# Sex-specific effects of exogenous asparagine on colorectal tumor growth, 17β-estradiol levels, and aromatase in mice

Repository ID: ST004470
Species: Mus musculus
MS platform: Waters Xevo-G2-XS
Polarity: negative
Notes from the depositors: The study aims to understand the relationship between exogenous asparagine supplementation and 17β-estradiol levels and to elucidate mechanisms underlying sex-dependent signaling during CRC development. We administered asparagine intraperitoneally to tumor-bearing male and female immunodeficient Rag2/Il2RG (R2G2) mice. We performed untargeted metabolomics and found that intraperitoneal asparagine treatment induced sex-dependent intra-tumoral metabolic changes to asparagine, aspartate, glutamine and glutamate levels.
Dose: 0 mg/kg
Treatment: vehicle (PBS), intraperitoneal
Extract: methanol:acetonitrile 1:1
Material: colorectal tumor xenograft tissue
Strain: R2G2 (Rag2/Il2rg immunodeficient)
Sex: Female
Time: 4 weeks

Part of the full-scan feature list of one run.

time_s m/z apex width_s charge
491 775.863 1.4e3 2 -
491 775.612 1.1e3 1 2
491 990.629 9.4e2 3 2
492 946.187 1.4e3 3 2
492 782.087 1.1e3 2 2
492 945.945 9.4e2 2 -
492 145.096 2.8e3 8 -
492 946.442 2.2e3 2 2
492 756.953 1.4e3 2 -
492 757.158 1.4e3 2 -
492 756.750 1.1e3 3 -
493 338.987 8.0e3 6 1
493 802.087 1.1e3 2 2
493 947.103 1.1e3 2 1
493 398.823 4.0e3 2 -
493 217.002 1.1e3 7 -
498 217.002 1.3e3 2 -
498 216.999 1.1e3 14 -
499 625.182 1.6e3 3 -
500 989.320 1.9e3 3 1
500 1049.335 1.8e3 2 1
505 1151.371 2.3e3 2 1
505 575.181 1.5e3 3 2
505 605.191 1.2e3 3 1
506 154.946 1.1e3 6 -
507 217.002 9.3e2 3 -
508 248.971 1.5e3 21 -
509 656.206 2.4e3 3 2
509 686.216 1.2e3 2 -
512 737.230 1.6e3 3 2
515 818.257 9.2e2 3 2
518 899.284 1.1e3 3 2
519 217.002 1.1e3 6 -
520 980.310 1.3e3 3 2
520 174.946 9.3e2 3 -
526 201.024 1.1e3 69 -
530 174.950 1.4e3 11 -
532 234.912 1.5e3 19 -
532 154.060 1.1e3 18 -
535 234.915 1.5e3 5 -
536 272.881 1.0e3 3 -
539 154.060 1.1e3 47 -
539 234.915 1.6e3 6 -
540 248.971 1.4e3 4 -
544 216.999 9.7e2 18 -
545 234.915 1.2e3 2 -
550 272.881 1.0e3 12 -
555 272.881 1.3e3 9 -
555 234.918 1.1e3 6 -
555 217.002 9.4e2 5 -
559 274.880 9.4e2 5 -
559 216.999 1.0e3 5 -
560 234.918 1.1e3 2 -
561 233.921 1.1e3 17 -
562 272.884 1.2e3 2 -
563 201.023 1.1e3 35 -
564 232.923 6.1e3 29 -
565 272.881 1.3e3 3 -
566 234.918 1.5e3 5 -
567 272.884 1.2e3 2 -
568 274.880 1.0e3 6 -
571 248.971 1.7e3 28 -
571 274.877 1.0e3 4 -
571 216.999 9.4e2 3 -
573 217.002 9.2e2 5 -
574 116.927 9.7e2 38 -
575 194.904 6.9e3 47 -
575 195.903 1.3e3 42 -
575 272.881 1.9e3 7 -
576 256.959 1.1e3 4 -
576 141.015 1.1e3 47 -
577 234.918 2.1e3 2 -
578 174.952 2.6e3 35 -
578 272.884 1.4e3 2 -
580 173.956 2.8e3 43 -
581 596.524 2.1e3 8 1
581 598.539 1.4e3 8 1
581 166.982 1.1e3 57 -
581 890.634 9.5e2 10 1
581 233.921 2.0e3 21 -
582 196.991 4.7e3 24 -
582 255.232 9.7e2 4 -
584 310.900 1.5e3 22 -
584 283.263 1.3e3 20 -
584 274.877 2.7e3 11 -
584 370.866 1.4e3 22 -
585 316.926 9.7e2 22 -
585 256.959 1.6e3 19 -
585 292.889 7.0e3 20 1
585 156.943 1.7e3 26 -
586 178.982 9.6e2 25 -
586 155.944 2.2e3 30 -
586 255.229 1.2e3 5 -
587 214.911 2.2e3 23 -
588 274.880 2.5e3 6 -
588 706.631 1.8e3 11 -
589 680.616 1.1e3 11 1
589 708.648 3.0e3 6 -
589 682.630 1.3e3 12 -
590 620.595 1.3e3 12 1
